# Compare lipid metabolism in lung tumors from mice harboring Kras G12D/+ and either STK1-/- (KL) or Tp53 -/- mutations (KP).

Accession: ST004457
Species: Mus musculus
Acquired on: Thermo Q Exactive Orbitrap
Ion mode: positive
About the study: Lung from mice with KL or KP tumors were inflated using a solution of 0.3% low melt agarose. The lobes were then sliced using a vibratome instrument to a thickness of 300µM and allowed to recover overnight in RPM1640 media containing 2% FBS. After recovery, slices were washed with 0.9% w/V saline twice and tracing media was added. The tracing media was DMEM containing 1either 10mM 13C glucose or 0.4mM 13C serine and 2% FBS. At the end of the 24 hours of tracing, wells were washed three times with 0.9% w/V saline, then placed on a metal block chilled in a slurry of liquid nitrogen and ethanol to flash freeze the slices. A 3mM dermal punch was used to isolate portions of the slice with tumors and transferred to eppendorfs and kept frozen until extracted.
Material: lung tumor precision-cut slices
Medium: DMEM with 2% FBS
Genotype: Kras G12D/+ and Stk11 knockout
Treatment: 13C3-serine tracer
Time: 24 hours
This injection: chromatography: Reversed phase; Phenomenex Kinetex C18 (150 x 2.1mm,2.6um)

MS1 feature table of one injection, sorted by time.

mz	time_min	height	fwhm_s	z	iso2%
342.931	1.88	7.9e5	21	-	-
355.046	1.89	8.6e5	19	1	-
314.983	1.89	6.8e5	22	-	-
448.143	1.90	1.3e6	18	-	-
434.008	1.91	3.3e6	36	-	-
384.077	1.91	1.4e6	19	-	-
326.056	1.91	1.9e6	26	-	-
433.168	1.91	1.1e6	18	-	-
694.988	1.91	6.9e5	23	-	-
530.981	1.92	3.2e6	26	-	-
295.115	1.92	1.0e6	32	-	-
680.017	1.92	8.9e5	30	-	-
366.949	1.92	7.1e5	23	-	-
286.970	1.93	7.9e5	30	-	-
302.074	1.94	4.6e6	19	-	-
340.072	1.94	1.8e6	25	-	-
310.040	1.94	8.4e5	34	-	-
612.985	1.95	1.5e6	22	1	-
514.924	1.96	8.9e5	17	-	-
448.978	1.98	4.3e6	26	-	-
531.002	1.98	2.2e6	27	1	-
311.089	1.98	1.3e6	29	-	-
506.958	1.98	7.3e5	24	-	-
366.975	1.99	3.2e6	26	-	-
374.962	1.99	8.4e5	29	-	-
448.999	2.00	1.3e6	30	1	-
285.975	2.00	8.8e5	27	-	-
308.991	2.02	9.1e5	33	-	-
299.089	2.02	8.6e5	31	-	-
284.993	2.03	1.7e6	31	-	-
390.994	2.03	1.4e6	32	-	-
538.969	2.03	1.2e6	27	1	-
292.959	2.05	2.5e6	29	-	-
613.005	2.05	1.3e6	28	1	-
283.115	2.05	8.1e5	34	-	-
472.997	2.05	7.0e5	27	-	-
456.966	2.06	1.2e6	28	-	-
313.105	2.06	7.4e5	35	-	-
620.972	2.09	7.8e5	26	-	-
267.120	2.10	8.4e5	42	-	-
357.131	2.19	7.6e5	35	-	-
341.157	2.20	6.9e5	43	-	-
279.120	2.21	7.2e5	36	1	-
327.178	2.43	7.4e5	32	1	-
355.173	2.52	6.9e5	41	1	-
252.157	2.54	2.2e6	30	1	-
268.131	2.54	1.0e6	27	-	-
344.984	2.73	1.3e6	96	1	-
297.131	2.79	7.4e5	38	-	-
262.982	2.97	8.8e5	128	-	-
334.186	3.87	9.4e5	54	-	-
282.147	3.89	2.6e6	24	-	-
288.154	3.91	3.5e6	23	1	-
288.247	3.98	6.8e5	121	1	-
509.356	3.99	1.4e6	18	1	5
287.244	4.03	4.3e6	124	-	-
336.202	4.30	1.1e6	17	1	-
265.189	4.32	7.6e5	7	1	-
317.211	4.36	2.6e6	7	1	2
353.232	4.36	2.5e6	7	1	2
335.222	4.36	2.5e6	8	1	2
375.214	4.37	3.7e6	7	1	2
299.201	4.37	1.2e6	7	1	-
370.259	4.37	9.6e5	8	1	-
318.191	4.39	1.3e6	14	1	-
280.188	4.45	1.5e6	6	1	-
268.188	4.54	5.3e6	8	1	-
399.199	4.64	8.1e5	13	-	-
425.337	4.64	2.4e6	5	1	3
465.330	4.64	1.3e6	5	1	-
294.204	4.71	4.4e6	5	1	-
254.212	4.71	3.9e6	5	1	-
272.222	4.71	2.0e6	5	1	-
378.212	4.75	3.0e6	7	1	-
439.353	4.78	6.5e6	5	1	3
479.346	4.78	3.0e6	5	1	4
298.178	4.80	1.7e6	7	1	7
319.270	4.80	8.8e5	8	1	-
362.217	4.81	2.4e6	12	1	-
271.227	4.81	1.7e6	14	1	-
418.243	4.86	1.1e6	6	1	-
341.232	4.86	8.3e5	6	1	-
452.249	4.88	1.4e6	12	1	-
341.157	4.91	6.9e5	9	1	-
493.361	4.92	7.6e6	5	1	4
530.427	4.92	1.6e6	6	1	-
336.201	4.92	7.0e5	9	-	-
266.152	4.93	7.1e5	10	-	-
250.178	4.94	3.3e6	8	1	-
516.208	4.95	2.3e6	9	1	7
343.188	4.96	1.9e6	6	1	-
449.149	5.00	1.1e6	5	1	-
466.175	5.00	8.8e5	5	1	-
311.269	5.01	7.0e5	5	1	-
387.180	5.05	2.5e6	5	1	3
383.167	5.06	1.6e6	5	1	-
507.377	5.08	1.2e6	5	1	-
544.443	5.08	7.2e5	5	1	-
300.290	5.12	1.5e6	8	1	-
310.235	5.14	2.4e6	6	1	3
469.364	5.19	1.1e6	5	1	-
491.346	5.19	9.5e5	5	1	-
325.285	5.20	5.3e6	5	1	2
263.201	5.20	4.3e6	5	1	2
303.193	5.20	2.0e6	5	1	-
481.400	5.20	1.0e6	5	1	-
347.267	5.20	9.9e5	5	1	-
384.333	5.20	7.2e5	5	1	-
327.008	5.21	1.9e6	20	-	-
313.237	5.21	1.8e6	6	1	-
329.005	5.21	1.8e6	21	1	33
258.206	5.25	1.7e6	5	1	-
280.188	5.25	1.2e6	5	1	-
400.306	5.25	8.7e5	7	1	-
256.227	5.26	1.5e6	9	1	-
425.374	5.26	9.1e5	4	1	-
302.305	5.31	2.0e6	6	1	-
337.105	5.37	1.2e6	5	1	-
437.374	5.37	8.5e5	8	1	-
315.123	5.39	7.0e5	5	1	-
285.242	5.40	9.6e5	23	-	-
433.331	5.46	2.2e6	5	1	4
702.500	5.47	8.2e5	7	1	7
317.247	5.50	7.9e5	5	1	-
431.316	5.53	7.0e5	5	1	-
734.526	5.57	9.5e5	6	1	8
344.280	5.58	2.3e6	4	1	-
319.224	5.60	7.4e6	5	1	-
690.499	5.60	1.2e6	5	1	9
409.175	5.60	9.5e5	3	1	-
446.241	5.60	8.9e5	4	1	-
387.193	5.61	7.3e6	5	1	2
381.251	5.61	1.4e6	4	1	8
402.343	5.61	1.2e6	4	1	-
295.227	5.61	8.5e5	12	1	-
277.216	5.61	7.9e5	10	1	-
646.473	5.64	1.5e6	5	1	8
311.126	5.66	2.4e6	7	1	4
685.583	5.66	1.3e6	4	1	11
602.447	5.67	1.7e6	6	1	6
594.160	5.67	1.3e6	5	1	-
599.263	5.67	7.5e5	6	1	9
289.180	5.67	1.0e6	12	1	-
270.315	5.69	2.3e6	8	1	-
271.274	5.71	2.3e6	9	1	-
558.421	5.71	2.1e6	6	1	5
309.206	5.71	7.5e5	6	1	-
327.232	5.73	1.8e6	6	1	-
293.209	5.73	1.7e6	6	1	16
294.206	5.74	1.5e6	5	1	-
388.305	5.74	1.2e6	6	1	-
514.395	5.74	2.0e6	6	1	5
440.277	5.75	1.3e6	5	1	-
303.232	5.78	5.9e6	7	1	2
343.225	5.79	2.6e6	5	1	3
470.369	5.80	1.9e6	6	1	4
327.078	5.81	1.4e6	6	1	-
427.353	5.81	8.4e5	5	1	-
279.195	5.83	1.1e6	10	1	-
426.342	5.84	1.7e6	6	1	6
253.214	5.85	2.3e6	5	1	-
355.152	5.85	2.2e6	6	1	-
328.215	5.85	2.1e6	5	1	6
323.267	5.86	1.8e6	7	1	-
528.410	5.88	7.9e5	8	1	-
352.321	5.88	6.8e5	9	1	-
256.144	5.88	2.1e6	5	1	33
748.541	5.88	1.2e6	5	1	-
370.295	5.88	9.5e5	9	1	-
291.195	5.89	4.2e6	5	1	-
382.316	5.89	1.2e6	6	1	-
331.188	5.89	1.1e6	5	1	-
644.494	5.89	1.1e6	5	1	7
321.240	5.89	8.8e5	25	-	-
430.888	5.90	4.2e6	5	1	78
428.891	5.90	2.1e6	5	1	-
434.882	5.90	1.4e6	5	1	20
305.247	5.90	1.1e6	8	1	-
724.451	5.90	7.8e5	5	1	-
600.468	5.91	2.2e6	5	1	7
680.425	5.91	1.1e6	5	1	-
285.290	5.92	7.9e6	10	1	-
704.515	5.92	2.4e6	5	1	8
355.284	5.92	1.6e6	9	1	-
355.215	5.93	7.7e6	5	1	4
304.300	5.93	5.6e6	8	1	3
292.284	5.93	5.0e6	5	1	-
556.442	5.93	4.2e6	5	1	5
377.197	5.93	4.1e6	5	1	5
297.240	5.93	2.3e6	5	1	-
372.241	5.93	2.3e6	5	1	6
592.372	5.93	2.1e6	5	1	4
399.179	5.93	1.8e6	6	1	-
636.398	5.93	1.6e6	5	1	-
490.293	5.93	1.5e6	5	1	-
484.384	5.93	9.3e5	7	1	-
512.416	5.94	6.8e6	5	1	4
517.371	5.94	8.0e5	5	1	-
548.346	5.94	3.4e6	5	1	4
473.345	5.94	1.5e6	5	1	-
321.263	5.94	1.1e6	6	1	-
421.223	5.95	6.4e6	5	1	4
429.318	5.95	2.7e6	5	1	-
443.205	5.95	1.6e6	5	1	-
399.241	5.95	1.6e6	5	1	-
407.337	5.95	1.5e6	5	1	-
341.266	5.95	1.3e6	5	1	-
341.305	5.95	1.0e6	25	-	-
443.267	5.95	9.0e5	5	1	-
363.310	5.96	6.5e6	5	1	2
465.249	5.96	3.7e6	5	1	4
660.489	5.96	3.6e6	5	1	7
385.292	5.96	1.3e6	5	1	-
440.358	5.96	9.3e5	7	1	-
487.231	5.96	7.6e5	5	1	-
480.271	5.96	7.2e5	5	1	-
366.300	5.97	1.1e6	7	1	-
311.258	5.99	2.2e6	6	1	-
343.154	6.00	1.1e6	7	1	-
365.136	6.00	8.7e5	7	1	-
616.463	6.01	3.7e6	6	1	6
437.374	6.01	2.9e6	5	1	-
277.237	6.01	1.6e6	6	1	-
368.316	6.01	9.1e5	29	1	-
459.356	6.01	7.6e5	5	1	-
269.248	6.02	1.6e6	5	1	-
299.258	6.02	1.3e6	31	-	-
396.332	6.02	8.6e5	8	1	-
274.274	6.04	1.9e6	7	1	-
288.253	6.04	1.9e6	5	1	-
466.293	6.04	1.4e6	10	1	-
335.165	6.04	1.3e6	6	1	-
490.293	6.05	3.9e6	5	1	3
572.437	6.05	3.8e6	5	1	5
357.147	6.05	1.2e6	7	1	-
441.369	6.06	2.2e6	5	1	3
343.227	6.08	1.4e6	5	1	-
365.209	6.08	8.5e5	5	1	-
528.411	6.10	4.0e6	6	1	5
483.272	6.11	1.3e6	6	1	-
505.254	6.11	8.2e5	6	1	-
307.263	6.12	1.9e6	6	1	-
465.261	6.12	1.3e6	6	1	-
546.309	6.14	2.8e6	5	1	6
492.308	6.14	1.4e6	5	1	-
564.319	6.14	1.2e6	5	1	-
586.301	6.14	9.0e5	5	1	-
484.384	6.15	3.8e6	5	1	5
525.426	6.15	1.2e6	6	1	-
489.298	6.16	3.7e6	6	1	3
511.280	6.16	6.9e5	6	1	-
291.253	6.17	7.8e5	8	1	-
355.224	6.20	1.7e6	5	1	-
417.336	6.21	4.5e6	5	1	4
289.154	6.21	2.3e6	6	-	-
331.263	6.21	1.4e6	5	1	-
421.232	6.21	1.3e6	5	1	-
440.358	6.22	3.6e6	6	1	3
533.337	6.22	1.1e6	5	1	-
531.269	6.22	1.5e6	4	1	-
337.273	6.23	5.4e6	6	1	2
509.287	6.23	1.9e6	5	1	-
383.204	6.23	1.5e6	5	1	-
361.222	6.24	5.4e6	6	1	2
313.143	6.24	2.4e6	6	1	-
259.154	6.24	1.3e6	6	1	-
335.125	6.24	9.7e5	5	1	-
476.303	6.25	2.4e6	5	1	-
385.273	6.25	2.3e6	5	1	-
361.273	6.25	2.1e6	6	1	-
579.293	6.25	1.8e6	6	1	6
304.289	6.25	1.4e6	5	1	-
498.285	6.25	1.3e6	5	1	-
597.303	6.25	1.0e6	5	1	-
579.269	6.25	6.8e5	4	-	-
603.293	6.26	3.9e6	5	1	6
627.292	6.26	3.1e6	5	1	8
458.292	6.26	2.4e6	5	1	-
621.303	6.26	2.0e6	5	1	6
645.303	6.26	1.6e6	5	1	7
643.285	6.26	1.3e6	5	1	-
667.285	6.26	1.2e6	5	1	7
440.282	6.26	1.1e6	5	1	-
718.531	6.27	9.4e5	5	1	-
492.308	6.28	4.8e6	6	1	3
396.332	6.28	2.8e6	5	1	2
546.282	6.28	1.8e6	6	1	8
570.282	6.28	1.3e6	6	1	16
339.157	6.28	7.6e5	6	1	-
330.264	6.28	7.2e5	5	-	-
573.292	6.29	1.2e6	5	1	-
549.292	6.29	7.4e5	5	1	-
279.159	6.29	7.7e6	6	1	1
281.247	6.29	8.4e5	10	1	-
490.290	6.30	7.9e6	5	1	2
301.141	6.30	3.9e6	6	1	-
273.185	6.30	3.6e6	7	1	-
298.347	6.31	5.8e6	8	1	2
339.289	6.32	1.7e6	6	1	-
385.306	6.32	1.2e6	5	1	-
305.247	6.32	7.4e5	6	1	-
596.356	6.33	4.3e6	5	1	6
674.504	6.33	1.8e6	5	1	9
349.181	6.34	9.1e5	7	1	-
335.279	6.35	1.9e6	5	1	-
352.305	6.35	1.3e6	5	1	-
509.287	6.36	4.3e6	5	1	4
539.277	6.36	4.0e6	5	1	5
491.277	6.36	3.6e6	5	1	4
610.371	6.36	3.5e6	6	1	6
579.269	6.36	2.0e6	6	1	-
515.277	6.36	1.8e6	5	1	5
531.269	6.36	1.7e6	6	1	-
533.287	6.36	1.4e6	5	1	5
473.266	6.36	1.3e6	5	1	-
557.287	6.37	3.3e6	5	1	6
630.478	6.37	2.8e6	5	1	7
741.646	6.37	8.1e5	4	1	-
555.269	6.37	7.0e5	6	1	-
393.308	6.38	7.9e6	7	1	4
430.375	6.39	1.4e6	8	1	-
409.282	6.40	7.0e5	6	1	-
355.284	6.42	7.1e5	27	1	-
586.452	6.43	3.8e6	5	1	6
420.310	6.43	2.4e6	5	1	3
291.253	6.43	2.3e6	6	1	-
308.279	6.43	7.2e5	6	1	15
542.324	6.44	2.4e6	5	1	5
467.278	6.44	7.0e5	6	-	-
313.273	6.45	7.6e6	6	1	2
416.337	6.45	3.6e6	6	-	-
485.287	6.45	1.4e6	5	1	28
507.268	6.45	1.4e6	6	1	-
527.356	6.46	2.0e6	5	1	-
450.297	6.46	7.0e5	3	1	-
506.264	6.47	2.3e6	5	-	-
417.341	6.48	7.9e5	7	1	-
573.303	6.49	5.2e6	6	1	8
542.426	6.49	3.9e6	5	1	6
595.285	6.49	2.2e6	5	1	7
299.305	6.49	1.0e6	9	1	-
443.340	6.49	9.4e5	5	1	32
276.290	6.51	2.3e6	5	1	-
398.326	6.52	7.9e6	8	1	-
638.402	6.52	2.5e6	5	1	8
498.282	6.52	2.2e6	6	1	26
501.292	6.52	1.6e6	6	1	-
356.246	6.52	1.2e6	5	1	9
372.347	6.52	1.0e6	5	1	8
364.251	6.52	8.8e5	5	1	-
426.261	6.55	3.2e6	5	1	-
376.284	6.55	6.8e5	5	1	-
498.399	6.56	3.4e6	5	1	5
524.298	6.56	1.3e6	6	1	7
532.280	6.56	1.2e6	6	-	-
553.372	6.57	8.5e5	6	1	-
358.295	6.57	7.1e5	5	1	-
542.324	6.60	6.9e6	6	1	4
298.274	6.60	9.6e5	8	1	-
303.289	6.61	3.8e6	5	1	-
383.246	6.61	2.5e6	5	1	5
584.473	6.61	1.2e6	5	1	-
405.228	6.61	9.1e5	5	-	-
313.273	6.62	8.8e6	6	1	2
449.266	6.62	6.3e6	5	1	3
507.269	6.62	5.9e6	5	1	4
452.277	6.62	2.8e6	7	1	-
540.447	6.62	2.3e6	5	1	6
320.316	6.62	2.2e6	6	1	-
400.272	6.62	1.1e6	5	1	-
620.403	6.62	7.6e5	5	1	-
352.321	6.63	1.7e6	16	1	-
429.380	6.63	7.5e5	12	-	-
652.418	6.63	5.8e6	5	1	7
518.324	6.63	4.6e6	6	1	4
496.420	6.63	3.2e6	5	1	4
454.373	6.63	3.1e6	5	1	5
674.400	6.63	1.1e6	5	1	-
364.342	6.64	4.7e6	5	1	2
339.289	6.64	4.7e6	6	1	2
347.315	6.64	3.9e6	5	1	3
532.351	6.64	3.5e6	5	1	5
576.377	6.64	1.3e6	5	1	-
457.350	6.64	8.7e5	5	1	-
262.193	6.64	8.3e5	5	1	33
590.425	6.64	8.0e5	6	1	-
488.325	6.65	5.4e6	5	1	4
444.299	6.65	3.8e6	5	1	4
408.368	6.65	3.5e6	5	1	-
452.394	6.65	3.3e6	5	1	4
391.341	6.65	1.6e6	5	1	-
449.254	6.65	1.4e6	4	1	-
511.302	6.65	1.2e6	5	1	-
493.281	6.65	9.9e5	4	-	-
332.331	6.66	8.1e6	10	1	3
351.298	6.66	8.8e5	5	1	23
500.276	6.67	1.8e6	6	1	8
581.308	6.68	2.5e6	5	1	6
599.319	6.68	1.2e6	5	1	-
386.326	6.68	1.0e6	6	1	-
